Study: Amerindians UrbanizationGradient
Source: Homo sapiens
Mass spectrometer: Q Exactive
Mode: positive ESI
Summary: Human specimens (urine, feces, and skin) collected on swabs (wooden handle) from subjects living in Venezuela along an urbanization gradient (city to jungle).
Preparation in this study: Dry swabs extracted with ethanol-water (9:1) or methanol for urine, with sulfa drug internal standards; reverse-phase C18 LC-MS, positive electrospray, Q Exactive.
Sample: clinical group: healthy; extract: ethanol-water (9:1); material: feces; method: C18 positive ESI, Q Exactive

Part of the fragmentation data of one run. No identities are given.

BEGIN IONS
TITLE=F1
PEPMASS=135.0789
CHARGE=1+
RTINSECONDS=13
93.045 100
94.053 75
135.079 61
84.032 11
83.024 3
95.060 3
107.085 2
END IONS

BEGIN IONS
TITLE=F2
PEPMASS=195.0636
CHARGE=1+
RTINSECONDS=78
195.063 100
135.044 76
149.060 55
177.055 54
107.049 40
121.065 30
89.060 28
111.044 24
149.096 24
93.070 22
153.055 21
79.054 20
56.965 18
167.071 17
105.070 17
107.085 17
176.107 17
135.080 16
178.086 15
125.060 15
131.085 14
70.065 14
END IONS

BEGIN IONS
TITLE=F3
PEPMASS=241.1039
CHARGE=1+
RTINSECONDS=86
241.101 100
223.096 60
140.071 57
101.060 46
177.102 40
177.090 39
151.039 35
126.055 34
195.099 33
178.086 32
55.055 30
205.085 27
69.070 26
224.092 25
194.081 24
222.111 23
100.076 22
196.096 22
82.065 22
108.044 21
163.075 21
121.065 21
END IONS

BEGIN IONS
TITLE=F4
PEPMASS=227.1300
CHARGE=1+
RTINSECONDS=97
121.065 100
210.113 91
209.081 88
123.080 78
126.055 72
163.075 70
208.096 70
167.070 64
86.097 61
149.096 57
93.070 55
180.064 54
192.102 51
107.049 50
181.086 49
191.106 49
62.061 46
180.101 46
191.070 45
163.112 44
125.096 42
101.060 42
END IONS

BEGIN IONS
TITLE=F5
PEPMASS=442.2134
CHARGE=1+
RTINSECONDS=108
137.060 100
297.112 17
161.060 17
309.112 15
271.096 14
209.081 12
149.060 8
70.066 7
158.118 7
327.124 5
345.133 5
86.097 4
152.107 4
215.139 4
136.076 4
191.070 3
223.097 3
72.081 3
163.076 3
84.081 3
138.063 3
203.071 3
END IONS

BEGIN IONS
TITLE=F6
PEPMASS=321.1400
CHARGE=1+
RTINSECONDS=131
136.076 100
150.055 69
122.060 50
168.066 13
220.134 7
116.071 7
243.113 6
303.137 6
321.144 5
129.102 5
70.065 5
166.086 4
110.060 4
120.081 4
180.102 4
164.071 3
285.125 3
178.086 3
101.060 3
137.079 3
165.091 3
114.055 3
END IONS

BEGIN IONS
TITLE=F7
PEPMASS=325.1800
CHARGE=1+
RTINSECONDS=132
180.102 100
146.093 69
325.176 49
181.097 47
101.060 10
80.050 10
225.124 9
163.087 8
184.108 8
182.101 7
55.055 4
70.065 4
207.113 4
86.097 4
307.166 4
150.091 3
87.044 3
83.049 3
81.034 3
126.092 3
114.055 3
126.055 2
END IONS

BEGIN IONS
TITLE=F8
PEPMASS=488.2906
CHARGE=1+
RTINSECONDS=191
196.108 100
345.145 29
178.098 24
488.288 19
180.102 14
110.071 8
184.108 6
197.112 4
126.091 3
168.102 3
346.153 3
END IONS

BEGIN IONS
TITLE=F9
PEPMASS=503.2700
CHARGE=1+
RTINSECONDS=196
210.112 100
180.102 98
345.145 73
348.132 51
335.197 49
346.148 31
349.135 20
138.091 19
181.106 16
333.181 10
209.105 9
126.091 9
361.139 8
194.081 7
229.098 7
347.159 7
275.103 6
289.118 5
168.102 5
305.186 5
334.184 4
83.086 4
END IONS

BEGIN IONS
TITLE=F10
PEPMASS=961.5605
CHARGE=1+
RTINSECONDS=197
445.259 100
180.102 39
325.181 22
427.248 21
227.143 17
409.238 17
307.169 17
367.191 13
391.227 10
446.263 10
343.194 10
385.196 9
385.244 8
463.270 7
339.196 7
127.076 7
99.044 7
185.133 7
177.092 6
381.242 6
265.159 5
189.091 5
END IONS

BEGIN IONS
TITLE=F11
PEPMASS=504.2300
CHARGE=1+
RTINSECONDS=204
346.152 100
345.145 86
180.102 23
471.236 18
273.123 11
126.091 11
361.139 10
303.170 8
287.138 7
83.086 6
347.157 6
168.102 5
210.113 5
55.055 4
193.086 4
166.086 4
472.242 4
81.070 3
137.060 3
121.101 3
285.122 3
95.085 3
END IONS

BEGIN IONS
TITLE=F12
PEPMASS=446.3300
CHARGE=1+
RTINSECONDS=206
428.316 100
160.097 19
180.102 11
429.320 9
128.071 7
260.185 6
142.086 6
100.076 5
126.091 5
168.102 5
118.086 4
95.086 4
161.133 4
81.070 4
271.206 4
55.055 3
60.045 3
93.070 3
121.101 3
101.060 3
83.086 3
119.086 3
END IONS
